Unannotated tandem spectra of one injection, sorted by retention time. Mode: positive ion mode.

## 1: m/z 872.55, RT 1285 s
# big peaks [> 30 %]
593.179; 594.212
# mid-size peaks [10–30 %]
533.233; 534.250
# small peaks [≤ 10 %]
592.194

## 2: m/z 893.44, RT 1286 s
# big peaks [> 30 %]
539.219; 614.985
# mid-size peaks [10–30 %]
614.079; 540.232
# small peaks [≤ 10 %]
615.981; 582.270

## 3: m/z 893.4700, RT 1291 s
# big peaks [> 30 %]
539.212; 614.942
# mid-size peaks [10–30 %]
540.267; 614.113
# small peaks [≤ 10 %]
615.989

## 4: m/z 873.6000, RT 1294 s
# big peaks [> 30 %]
594.186; 593.179; 595.198
# mid-size peaks [10–30 %]
534.280; 533.223
# small peaks [≤ 10 %]
535.186

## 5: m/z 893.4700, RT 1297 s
# big peaks [> 30 %]
539.174; 614.953
# mid-size peaks [10–30 %]
614.030
# small peaks [≤ 10 %]
540.347; 554.000; 538.266

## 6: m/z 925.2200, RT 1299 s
# big peaks [> 30 %]
645.967; 647.033; 602.105; 881.034
# mid-size peaks [10–30 %]
627.908; 628.933; 586.897; 837.993; 602.888; 516.145; 906.843; 794.316
# small peaks [≤ 10 %]
571.109; 560.125; 588.048; 614.895; 821.218

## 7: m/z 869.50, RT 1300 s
# big peaks [> 30 %]
593.136; 533.106
# mid-size peaks [10–30 %]
548.064; 519.064; 591.090; 592.296; 519.693; 309.755; 594.108
# small peaks [≤ 10 %]
840.642; 752.405; 847.309; 368.784; 826.174

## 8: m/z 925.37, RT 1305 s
# big peaks [> 30 %]
646.971; 646.009; 602.916; 627.942
# mid-size peaks [10–30 %]
602.019; 881.171; 629.144; 555.099; 907.155; 497.308; 837.833; 586.862; 925.360; 516.128
# small peaks [≤ 10 %]
588.022; 623.523; 595.839; 893.357; 562.612; 594.881; 648.027; 543.487; 593.639; 923.471; 909.225

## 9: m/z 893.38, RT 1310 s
# big peaks [> 30 %]
539.241; 614.996
# mid-size peaks [10–30 %]
614.058

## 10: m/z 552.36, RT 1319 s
# big peaks [> 30 %]
460.109; 459.182; 400.051; 413.122
# mid-size peaks [10–30 %]
535.194; 458.447; 471.906; 221.086; 276.263; 294.284; 251.159; 254.798; 307.211; 254.192; 441.193; 446.286
# small peaks [≤ 10 %]
332.151; 257.168; 450.805; 209.019; 309.070; 444.072; 280.929; 414.957; 496.052; 272.975; 294.932; 246.052

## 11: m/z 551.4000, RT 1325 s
# big peaks [> 30 %]
458.085; 459.105
# mid-size peaks [10–30 %]
202.982
# small peaks [≤ 10 %]
255.027; 443.132; 268.910; 536.087; 345.291; 444.228; 535.155; 401.677; 289.071; 256.047; 413.474; 494.150; 195.142; 495.276; 279.007; 414.101; 336.711; 457.442; 185.059

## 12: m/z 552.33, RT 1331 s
# big peaks [> 30 %]
459.094
# mid-size peaks [10–30 %]
458.126; 459.966; 536.172; 256.113
# small peaks [≤ 10 %]
414.047; 241.052; 427.238; 208.992; 333.171; 533.184; 399.053; 400.285; 362.149; 348.157; 184.828; 413.209; 444.046; 281.198; 384.246; 254.878; 202.979; 224.099; 301.174; 317.210; 335.123; 494.927; 239.118

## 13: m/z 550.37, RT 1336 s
# big peaks [> 30 %]
458.047
# mid-size peaks [10–30 %]
535.151; 254.996
# small peaks [≤ 10 %]
347.046

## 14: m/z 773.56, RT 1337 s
# big peaks [> 30 %]
495.139
# mid-size peaks [10–30 %]
755.258; 519.115; 496.286; 568.281; 611.255
# small peaks [≤ 10 %]
474.151; 472.924; 384.868

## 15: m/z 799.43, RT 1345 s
# big peaks [> 30 %]
521.162; 519.225
# mid-size peaks [10–30 %]
520.220; 330.070; 521.951
# small peaks [≤ 10 %]
536.668; 499.854

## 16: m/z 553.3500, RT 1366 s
# big peaks [> 30 %]
381.041; 472.335; 340.054; 535.112; 347.156
# mid-size peaks [10–30 %]
344.028; 407.215; 210.168; 415.941; 362.045; 322.772; 349.252; 275.007; 247.169; 535.996; 538.115; 344.711; 414.719
# small peaks [≤ 10 %]
209.244; 396.972; 519.994

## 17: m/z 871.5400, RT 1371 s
# big peaks [> 30 %]
593.250; 533.123
# mid-size peaks [10–30 %]
594.225; 534.283
# small peaks [≤ 10 %]
592.023; 561.212

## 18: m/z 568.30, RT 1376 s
# big peaks [> 30 %]
413.112; 476.173; 552.951; 222.945
# mid-size peaks [10–30 %]
332.847; 488.064; 340.741; 321.045; 398.023; 209.028; 358.133; 351.294; 356.926; 288.847; 286.321; 408.974; 385.183; 433.291; 299.238; 550.012; 411.940
# small peaks [≤ 10 %]
233.130; 261.237; 512.157; 431.964; 322.980; 441.017; 235.819

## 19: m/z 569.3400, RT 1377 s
# big peaks [> 30 %]
413.202; 477.107; 476.183; 399.125; 336.244
# mid-size peaks [10–30 %]
553.234; 263.082; 475.426; 463.222; 400.213; 551.056; 319.880; 441.049; 249.150; 252.022; 398.110; 489.199; 432.045; 414.218; 322.006; 433.029; 329.082; 384.048; 445.076; 237.034; 550.247; 245.038; 355.683

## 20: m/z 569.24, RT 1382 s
# big peaks [> 30 %]
476.917; 277.210; 253.173; 476.024; 399.114; 550.320; 419.163; 413.232; 497.194; 448.928; 196.151; 414.307; 315.947; 447.286; 235.106; 274.233; 336.337; 262.884
# mid-size peaks [10–30 %]
409.885; 553.230; 551.030; 441.141; 356.784; 290.160; 301.004; 359.332; 472.670; 423.105

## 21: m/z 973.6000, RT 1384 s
# big peaks [> 30 %]
881.268; 882.304
# mid-size peaks [10–30 %]
817.085; 861.430; 816.218; 560.148; 867.294; 446.902; 707.175; 755.131; 627.333; 891.665
# small peaks [≤ 10 %]
628.083; 956.468; 809.202; 768.851; 575.067; 830.191; 608.325; 471.009; 817.892; 776.348; 889.327; 677.868; 859.898; 815.218; 565.067; 946.104

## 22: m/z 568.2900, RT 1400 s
# big peaks [> 30 %]
476.082; 364.255
# mid-size peaks [10–30 %]
551.178; 536.075; 444.170; 308.010; 221.149; 212.802; 223.009; 445.953; 474.851; 358.019; 489.181
# small peaks [≤ 10 %]
360.905; 524.489; 215.040; 373.289; 188.846; 261.050; 285.937; 321.014; 348.720; 419.271; 411.097; 277.971; 402.998; 305.048

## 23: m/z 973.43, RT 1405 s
# big peaks [> 30 %]
881.339; 882.186; 861.055; 816.233
# mid-size peaks [10–30 %]
468.187; 559.953; 867.318
# small peaks [≤ 10 %]
575.280; 817.180; 868.293; 880.724; 693.462; 448.098; 797.576; 860.179; 628.950; 561.103; 702.952; 611.032; 678.032; 717.597; 784.115; 576.202; 716.910; 640.812; 643.299

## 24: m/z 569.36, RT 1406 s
# big peaks [> 30 %]
475.891; 476.965; 537.165
# mid-size peaks [10–30 %]
536.091; 444.199; 357.009; 378.181; 291.136; 445.312; 380.121; 221.171; 415.361; 346.802; 295.937; 233.240; 402.761; 387.814; 497.425; 177.188
# small peaks [≤ 10 %]
554.072; 418.277; 288.948; 427.233; 177.859; 372.834; 275.948; 303.011; 487.736

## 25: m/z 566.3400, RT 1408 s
# big peaks [> 30 %]
473.188; 249.193; 347.144
# mid-size peaks [10–30 %]
458.933; 535.243; 474.072; 293.214; 235.118; 395.167; 462.899; 408.091; 407.093; 334.086; 521.007; 550.748; 420.140
# small peaks [≤ 10 %]
427.394; 460.153; 354.855; 359.240; 467.208; 362.859; 471.706; 491.051; 321.030

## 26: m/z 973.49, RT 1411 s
# big peaks [> 30 %]
881.355; 882.340
# mid-size peaks [10–30 %]
860.279; 861.158; 575.013; 817.192; 816.276; 560.104
# small peaks [≤ 10 %]
815.371; 867.241; 800.304; 783.414; 518.038; 718.280; 692.159; 561.167

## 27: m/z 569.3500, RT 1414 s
# big peaks [> 30 %]
536.008; 476.076
# mid-size peaks [10–30 %]
477.107; 223.138; 445.168; 444.008; 387.947; 317.773; 550.039; 291.150; 432.096; 280.057; 386.743; 228.091; 479.151; 397.294; 282.770
# small peaks [≤ 10 %]
359.155; 167.137; 537.272; 429.894; 488.208; 181.094; 221.109; 415.828; 461.883; 273.055; 275.852

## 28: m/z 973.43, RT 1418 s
# big peaks [> 30 %]
881.371; 882.293
# mid-size peaks [10–30 %]
816.202; 860.159; 817.256; 861.290
# small peaks [≤ 10 %]
574.993; 914.396; 941.334; 560.276; 799.379; 640.558; 613.006; 843.189; 770.488; 888.281

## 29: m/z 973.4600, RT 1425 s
# big peaks [> 30 %]
881.282; 882.198
# mid-size peaks [10–30 %]
860.142; 816.342; 745.009; 817.387; 867.192; 861.066; 649.630
# small peaks [≤ 10 %]
694.690; 560.036; 894.438; 754.995; 868.162; 915.119; 516.207; 657.050; 707.095; 379.050; 447.010

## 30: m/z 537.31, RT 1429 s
# big peaks [> 30 %]
444.148; 445.071
# mid-size peaks [10–30 %]
521.333
# small peaks [≤ 10 %]
281.133; 346.069; 443.516; 413.195; 252.750; 354.054; 209.221; 398.158

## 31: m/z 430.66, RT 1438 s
# big peaks [> 30 %]
335.028; 398.916; 333.149
# mid-size peaks [10–30 %]
353.671; 428.779

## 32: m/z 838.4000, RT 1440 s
# big peaks [> 30 %]
702.460; 566.449; 634.396
# mid-size peaks [10–30 %]
805.759
# small peaks [≤ 10 %]
498.242; 362.715

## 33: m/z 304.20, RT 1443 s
# big peaks [> 30 %]
212.112
# mid-size peaks [10–30 %]
91.000
# small peaks [≤ 10 %]
213.110

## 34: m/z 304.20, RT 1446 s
# big peaks [> 30 %]
212.093
# mid-size peaks [10–30 %]
91.054

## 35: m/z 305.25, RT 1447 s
# big peaks [> 30 %]
212.115
# mid-size peaks [10–30 %]
91.091

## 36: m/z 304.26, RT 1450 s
# big peaks [> 30 %]
212.133
# mid-size peaks [10–30 %]
90.980
# small peaks [≤ 10 %]
213.209

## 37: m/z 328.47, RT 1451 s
# big peaks [> 30 %]
304.262; 286.636; 287.425

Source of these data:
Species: Microcystis aeruginosa
MS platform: LCQ Classic
Study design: Metabolic profiles of Microcystis aeruginosa strains that produce or do not produce microcystin were compared. Runs are labelled MT, NT and WT with three replicates each, measured in duplicate injections.
Dataset: Microcystis aeruginosa
